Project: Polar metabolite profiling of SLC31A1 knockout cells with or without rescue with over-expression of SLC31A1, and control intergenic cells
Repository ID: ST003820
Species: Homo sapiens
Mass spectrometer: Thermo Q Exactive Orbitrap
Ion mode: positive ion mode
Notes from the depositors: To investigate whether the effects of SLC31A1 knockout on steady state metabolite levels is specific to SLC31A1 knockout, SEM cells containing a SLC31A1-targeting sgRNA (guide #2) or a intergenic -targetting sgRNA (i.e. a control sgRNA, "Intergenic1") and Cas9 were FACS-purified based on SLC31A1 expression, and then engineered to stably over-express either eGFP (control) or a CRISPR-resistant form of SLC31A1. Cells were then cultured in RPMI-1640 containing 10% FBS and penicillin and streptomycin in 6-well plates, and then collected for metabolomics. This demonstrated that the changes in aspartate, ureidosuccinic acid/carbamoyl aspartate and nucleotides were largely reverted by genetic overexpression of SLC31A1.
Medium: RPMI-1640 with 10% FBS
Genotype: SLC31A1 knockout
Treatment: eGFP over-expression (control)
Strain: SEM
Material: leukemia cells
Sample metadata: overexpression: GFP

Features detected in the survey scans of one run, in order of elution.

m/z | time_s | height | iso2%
79.007 | 527 | 2.4e5 | -
550.064 | 527 | 2.2e5 | -
256.081 | 527 | 1.8e5 | -
442.059 | 529 | 1.5e6 | -
342.044 | 529 | 1.5e6 | -
332.095 | 529 | 7.1e5 | -
164.055 | 529 | 5.7e5 | -
135.076 | 529 | 5.2e5 | -
390.060 | 529 | 2.9e5 | -
179.040 | 531 | 1.7e6 | -
393.050 | 531 | 1.7e6 | -
118.050 | 531 | 1.3e6 | -
495.063 | 531 | 8.8e5 | -
84.044 | 531 | 7.5e5 | -
316.056 | 531 | 7.3e5 | -
181.037 | 531 | 5.2e5 | -
80.948 | 531 | 4.3e5 | -
318.053 | 531 | 4.1e5 | -
79.228 | 531 | 2.3e5 | -
78.067 | 532 | 2.4e6 | -
133.073 | 532 | 2.1e6 | -
194.066 | 532 | 2.0e6 | -
124.073 | 532 | 5.8e5 | -
164.029 | 532 | 5.7e5 | -
121.062 | 532 | 3.6e5 | -
139.123 | 534 | 2.1e6 | -
439.065 | 534 | 1.9e6 | -
157.074 | 534 | 1.7e6 | -
397.154 | 534 | 1.7e6 | -
87.092 | 534 | 1.7e6 | -
385.154 | 534 | 1.6e6 | -
388.080 | 534 | 1.5e6 | -
422.050 | 534 | 1.4e6 | -
196.064 | 534 | 1.2e6 | -
132.025 | 534 | 1.2e6 | -
129.138 | 534 | 1.0e6 | -
132.083 | 534 | 9.6e5 | -
387.084 | 534 | 9.4e5 | -
428.112 | 534 | 8.9e5 | -
344.073 | 534 | 8.6e5 | -
138.066 | 534 | 8.4e5 | -
288.055 | 534 | 7.3e5 | -
145.133 | 534 | 6.8e5 | -
155.107 | 534 | 5.1e5 | -
117.082 | 534 | 4.6e5 | -
270.110 | 534 | 4.4e5 | -
96.081 | 534 | 3.6e5 | -
82.052 | 534 | 3.0e5 | -
156.984 | 534 | 2.5e5 | -
133.063 | 535 | 2.3e6 | -
135.095 | 535 | 2.3e6 | -
536.118 | 535 | 1.4e6 | -
446.159 | 535 | 1.3e6 | -
414.064 | 535 | 1.0e6 | -
377.050 | 535 | 1.0e6 | -
296.066 | 535 | 9.2e5 | -
305.084 | 535 | 8.7e5 | -
186.160 | 535 | 8.6e5 | -
117.076 | 535 | 8.0e5 | -
98.984 | 535 | 7.2e5 | -
71.073 | 535 | 6.8e5 | -
247.973 | 535 | 6.8e5 | -
261.605 | 535 | 6.6e5 | -
240.099 | 535 | 6.4e5 | -
170.092 | 535 | 6.3e5 | -
318.077 | 535 | 5.1e5 | -
71.072 | 535 | 4.7e5 | -
256.985 | 535 | 4.3e5 | -
230.096 | 535 | 4.0e5 | -
157.083 | 535 | 3.9e5 | -
117.138 | 535 | 3.7e5 | -
169.133 | 535 | 3.3e5 | -
101.017 | 535 | 3.2e5 | -
258.132 | 537 | 2.3e6 | -
405.209 | 537 | 1.7e6 | -
256.093 | 537 | 1.6e6 | -
118.066 | 537 | 1.2e6 | -
389.179 | 537 | 1.1e6 | -
343.153 | 537 | 9.7e5 | -
431.147 | 537 | 8.6e5 | -
132.117 | 537 | 7.9e5 | -
86.096 | 537 | 6.9e5 | -
133.083 | 537 | 6.2e5 | -
343.163 | 537 | 5.2e5 | -
156.083 | 537 | 4.8e5 | -
214.180 | 537 | 4.1e5 | -
91.736 | 537 | 3.3e5 | -
213.094 | 537 | 3.3e5 | -
111.055 | 538 | 1.9e6 | -
115.123 | 538 | 1.6e6 | -
100.112 | 538 | 9.1e5 | -
290.134 | 538 | 4.5e5 | -
129.102 | 538 | 4.2e5 | -
666.132 | 540 | 2.1e6 | -
104.103 | 540 | 1.5e6 | -
105.104 | 540 | 1.0e6 | -
106.111 | 540 | 6.4e5 | -
104.135 | 540 | 6.1e5 | -
304.114 | 540 | 6.0e5 | -
131.081 | 540 | 6.0e5 | -
85.076 | 540 | 5.5e5 | -
104.110 | 542 | 1.6e6 | -
232.081 | 542 | 1.5e6 | -
265.104 | 542 | 1.3e6 | -
238.082 | 542 | 1.2e6 | -
270.054 | 542 | 8.6e5 | -
143.154 | 542 | 7.0e5 | -
278.124 | 542 | 6.0e5 | -
104.079 | 542 | 5.5e5 | -
258.140 | 542 | 4.7e5 | -
786.600 | 542 | 4.1e5 | -
148.114 | 542 | 2.9e5 | -
126.091 | 542 | 2.9e5 | -
200.055 | 542 | 2.3e5 | -
211.019 | 543 | 6.8e5 | -
104.078 | 543 | 6.6e5 | -
217.129 | 543 | 6.4e5 | -
104.114 | 543 | 3.6e5 | -
209.033 | 543 | 3.1e5 | -
104.118 | 543 | 3.0e5 | -
273.253 | 543 | 2.8e5 | -
293.010 | 543 | 2.8e5 | -
245.113 | 543 | 2.3e5 | -
104.095 | 543 | 2.3e5 | -
122.071 | 545 | 2.2e6 | -
371.042 | 545 | 1.6e6 | -
104.111 | 545 | 1.2e6 | -
141.999 | 545 | 7.9e5 | -
309.129 | 545 | 5.0e5 | -
358.072 | 545 | 4.3e5 | -
210.087 | 545 | 3.4e5 | -
193.134 | 545 | 2.3e5 | -
228.098 | 545 | 2.2e5 | -
155.045 | 546 | 1.2e6 | -
116.063 | 546 | 1.0e6 | -
329.145 | 546 | 9.7e5 | -
182.084 | 546 | 7.8e5 | -
104.113 | 546 | 4.4e5 | -
194.102 | 546 | 4.4e5 | -
162.076 | 546 | 4.4e5 | -
237.108 | 546 | 4.2e5 | -
284.196 | 546 | 3.7e5 | -
189.123 | 546 | 3.5e5 | -
212.164 | 546 | 3.0e5 | -
194.052 | 546 | 2.8e5 | -
119.045 | 546 | 2.6e5 | -
205.047 | 546 | 2.3e5 | -
105.066 | 546 | 2.2e5 | -
72.081 | 548 | 1.3e6 | -
108.055 | 548 | 9.6e5 | -
377.203 | 548 | 7.5e5 | -
193.097 | 548 | 4.7e5 | -
224.076 | 548 | 2.8e5 | -
211.071 | 548 | 2.7e5 | -
188.103 | 548 | 2.7e5 | -
141.139 | 548 | 2.3e5 | -
345.077 | 550 | 9.8e5 | -
243.097 | 550 | 2.8e5 | -
399.188 | 550 | 2.5e5 | -
240.142 | 550 | 2.3e5 | -
144.048 | 551 | 1.0e6 | -
213.087 | 551 | 3.2e5 | -
228.170 | 551 | 2.6e5 | -
361.051 | 551 | 2.4e5 | -
415.211 | 551 | 2.3e5 | -
248.035 | 553 | 2.4e6 | -
122.071 | 553 | 2.3e6 | -
72.081 | 553 | 1.4e6 | -
339.108 | 553 | 1.1e6 | -
246.181 | 553 | 6.3e5 | -
517.121 | 553 | 4.6e5 | -
147.122 | 553 | 4.5e5 | -
187.225 | 553 | 4.2e5 | -
147.056 | 553 | 3.9e5 | -
139.018 | 553 | 2.7e5 | -
502.137 | 553 | 2.6e5 | -
104.095 | 553 | 2.3e5 | -
155.118 | 553 | 2.0e5 | -
141.051 | 553 | 2.0e5 | -
130.044 | 554 | 1.9e6 | -
229.118 | 554 | 1.1e6 | -
426.048 | 554 | 9.1e5 | -
192.039 | 554 | 8.8e5 | -
316.127 | 554 | 7.6e5 | -
370.052 | 554 | 5.4e5 | -
304.161 | 554 | 5.3e5 | -
191.040 | 554 | 4.8e5 | -
374.131 | 554 | 4.6e5 | -
229.082 | 554 | 4.4e5 | -
130.064 | 554 | 3.8e5 | -
128.082 | 554 | 3.3e5 | -
130.032 | 554 | 3.2e5 | -
286.151 | 554 | 3.0e5 | -
182.057 | 554 | 2.7e5 | -
124.041 | 554 | 2.6e5 | -
98.096 | 554 | 2.1e5 | -
92.016 | 554 | 2.0e5 | -
199.180 | 554 | 1.7e5 | -
91.735 | 554 | 1.7e5 | -
130.043 | 556 | 1.2e6 | -
219.098 | 556 | 5.8e5 | -
559.158 | 556 | 2.9e5 | -
177.123 | 556 | 2.7e5 | -
218.186 | 556 | 2.0e5 | -
279.159 | 556 | 1.7e5 | -
130.054 | 558 | 2.3e6 | -
235.634 | 558 | 1.8e6 | -
147.084 | 558 | 1.4e6 | -
147.124 | 558 | 1.2e6 | -
247.093 | 558 | 1.2e6 | -
130.056 | 558 | 1.1e6 | -
130.089 | 558 | 1.0e6 | -
147.086 | 558 | 9.0e5 | -
185.032 | 558 | 6.3e5 | -
130.066 | 558 | 5.0e5 | -
130.012 | 558 | 4.5e5 | -
686.098 | 558 | 4.0e5 | -
269.075 | 558 | 3.0e5 | -
139.098 | 558 | 3.0e5 | -
85.052 | 558 | 2.6e5 | -
85.028 | 558 | 2.5e5 | -
153.066 | 558 | 2.0e5 | -
400.244 | 558 | 1.7e5 | -
267.107 | 559 | 6.1e5 | -
151.048 | 559 | 6.1e5 | -
358.164 | 559 | 4.3e5 | -
112.039 | 559 | 4.3e5 | -
768.090 | 559 | 4.1e5 | -
173.128 | 559 | 4.0e5 | -
154.044 | 559 | 3.2e5 | -
80.049 | 559 | 3.0e5 | -
105.113 | 559 | 3.0e5 | -
107.060 | 559 | 2.4e5 | -
316.982 | 559 | 2.2e5 | -
130.046 | 561 | 2.4e6 | -
131.047 | 561 | 1.8e6 | -
147.069 | 561 | 1.6e6 | -
147.028 | 561 | 1.1e6 | -
190.118 | 561 | 1.0e6 | -
130.010 | 561 | 1.0e6 | -
73.790 | 561 | 7.7e5 | -
230.186 | 561 | 7.1e5 | -
73.789 | 561 | 5.6e5 | -
470.261 | 561 | 5.4e5 | -
147.090 | 561 | 4.8e5 | -
225.054 | 561 | 4.8e5 | -
89.107 | 561 | 4.6e5 | -
130.061 | 561 | 4.6e5 | -
139.086 | 561 | 3.5e5 | -
155.081 | 561 | 2.9e5 | -
428.037 | 561 | 2.3e5 | -
266.109 | 561 | 1.8e5 | -
73.901 | 561 | 1.8e5 | -
120.102 | 561 | 1.8e5 | -
124.087 | 562 | 1.5e6 | -
249.108 | 562 | 9.8e5 | -
216.063 | 562 | 7.5e5 | -
220.081 | 562 | 6.1e5 | -
173.092 | 562 | 5.4e5 | -
147.065 | 562 | 5.4e5 | -
542.068 | 562 | 5.2e5 | -
130.040 | 562 | 4.1e5 | -
775.073 | 562 | 2.7e5 | -
214.099 | 562 | 2.2e5 | -
82.014 | 562 | 1.8e5 | -
199.071 | 564 | 1.3e6 | -
332.562 | 564 | 8.1e5 | -
147.067 | 564 | 6.4e5 | -
130.090 | 564 | 5.9e5 | -
147.125 | 564 | 5.5e5 | -
108.011 | 564 | 5.0e5 | -
200.164 | 564 | 2.5e5 | -
167.048 | 566 | 1.8e6 | -
112.112 | 566 | 9.2e5 | -
251.036 | 566 | 9.1e5 | -
773.077 | 566 | 8.7e5 | -
523.049 | 566 | 7.0e5 | -
329.193 | 566 | 5.6e5 | -
143.049 | 566 | 4.9e5 | -
230.044 | 566 | 3.9e5 | -
344.066 | 566 | 3.6e5 | -
157.097 | 566 | 2.8e5 | -
216.170 | 566 | 2.3e5 | -
127.087 | 566 | 1.7e5 | -
446.187 | 567 | 2.5e6 | -
129.139 | 567 | 1.8e6 | -
244.165 | 567 | 1.7e6 | -
272.171 | 567 | 1.2e6 | -
389.178 | 567 | 8.4e5 | -
169.986 | 567 | 8.1e5 | -
148.004 | 567 | 6.2e5 | -
398.033 | 567 | 6.1e5 | -
134.058 | 567 | 5.7e5 | -
152.032 | 567 | 4.3e5 | -
420.016 | 567 | 3.5e5 | -
128.107 | 567 | 3.4e5 | -
145.061 | 567 | 3.3e5 | -
170.165 | 567 | 3.2e5 | -
143.081 | 567 | 3.0e5 | -
333.107 | 567 | 2.9e5 | -
387.199 | 567 | 2.8e5 | -
501.066 | 567 | 2.8e5 | -
127.019 | 567 | 2.8e5 | -
127.050 | 567 | 2.4e5 | -
323.145 | 567 | 2.0e5 | -
399.187 | 567 | 1.9e5 | -
88.039 | 569 | 9.8e5 | -
74.024 | 569 | 6.3e5 | -
157.061 | 569 | 6.1e5 | -
508.105 | 569 | 3.4e5 | -
304.114 | 569 | 3.3e5 | -
205.118 | 569 | 3.2e5 | -
241.154 | 569 | 3.0e5 | -
276.155 | 569 | 2.5e5 | -
173.136 | 569 | 2.3e5 | -
301.187 | 569 | 2.1e5 | -
288.119 | 569 | 2.0e5 | -
211.038 | 569 | 2.0e5 | -
176.103 | 570 | 5.5e5 | -
133.055 | 570 | 3.6e5 | -
233.077 | 572 | 6.7e5 | -
219.134 | 572 | 5.9e5 | -
200.201 | 572 | 5.0e5 | -
152.034 | 572 | 4.7e5 | -
126.055 | 572 | 2.9e5 | -
112.050 | 572 | 2.7e5 | -
169.133 | 572 | 2.7e5 | -
255.059 | 572 | 2.7e5 | -
171.017 | 572 | 2.4e5 | -
342.166 | 572 | 2.4e5 | -
278.135 | 572 | 2.4e5 | -
72.044 | 572 | 2.3e5 | -
131.162 | 572 | 2.2e5 | -
273.253 | 572 | 1.9e5 | -
144.982 | 573 | 2.4e6 | -
263.087 | 573 | 1.1e6 | -
172.060 | 573 | 9.7e5 | -
666.133 | 573 | 8.3e5 | -
227.148 | 573 | 6.7e5 | -
361.172 | 573 | 4.4e5 | -
447.190 | 573 | 4.2e5 | -
177.025 | 573 | 3.5e5 | -
153.000 | 573 | 3.0e5 | -
134.045 | 573 | 2.9e5 | -
502.065 | 573 | 2.6e5 | -
124.041 | 573 | 2.4e5 | -
255.169 | 573 | 2.3e5 | -
125.076 | 573 | 2.2e5 | -
125.082 | 573 | 2.0e5 | -
82.065 | 573 | 1.9e5 | -
187.071 | 573 | 1.9e5 | -
258.054 | 573 | 1.8e5 | -
212.053 | 575 | 1.8e6 | -
101.060 | 575 | 1.6e6 | -
228.027 | 575 | 2.0e5 | -
120.044 | 575 | 1.8e5 | -
227.114 | 577 | 1.4e6 | -
128.071 | 577 | 5.9e5 | -
245.077 | 577 | 3.5e5 | -
191.066 | 577 | 2.4e5 | -
261.121 | 577 | 2.1e5 | -
144.065 | 577 | 2.0e5 | -
116.071 | 578 | 2.4e6 | -
90.091 | 578 | 1.9e6 | -
100.076 | 578 | 1.2e6 | -
263.074 | 578 | 6.0e5 | -
176.092 | 578 | 5.9e5 | -
267.097 | 578 | 4.3e5 | -
203.114 | 578 | 3.6e5 | -
205.082 | 578 | 3.6e5 | -
218.186 | 578 | 2.9e5 | -
274.103 | 578 | 2.5e5 | -
243.206 | 578 | 2.4e5 | -
141.051 | 578 | 2.3e5 | -
204.123 | 578 | 2.2e5 | -
137.065 | 578 | 2.0e5 | -
105.068 | 578 | 1.8e5 | -
333.177 | 580 | 9.9e5 | -
118.065 | 580 | 9.7e5 | -
229.082 | 580 | 8.2e5 | -
162.076 | 580 | 5.5e5 | -
115.075 | 580 | 5.0e5 | -
185.056 | 580 | 4.8e5 | -
403.193 | 580 | 4.0e5 | -
377.050 | 580 | 3.8e5 | -
125.038 | 580 | 3.4e5 | -
117.066 | 580 | 3.3e5 | -
202.071 | 580 | 3.2e5 | -
358.072 | 580 | 3.1e5 | -
264.090 | 580 | 2.9e5 | -
252.108 | 581 | 2.2e6 | -
102.055 | 581 | 1.8e6 | -
199.144 | 581 | 9.3e5 | -
175.071 | 581 | 5.2e5 | -
98.071 | 581 | 3.1e5 | -
189.087 | 581 | 2.8e5 | -
150.076 | 581 | 2.6e5 | -
100.039 | 581 | 2.3e5 | -
110.057 | 583 | 1.5e6 | -
363.187 | 583 | 9.2e5 | -
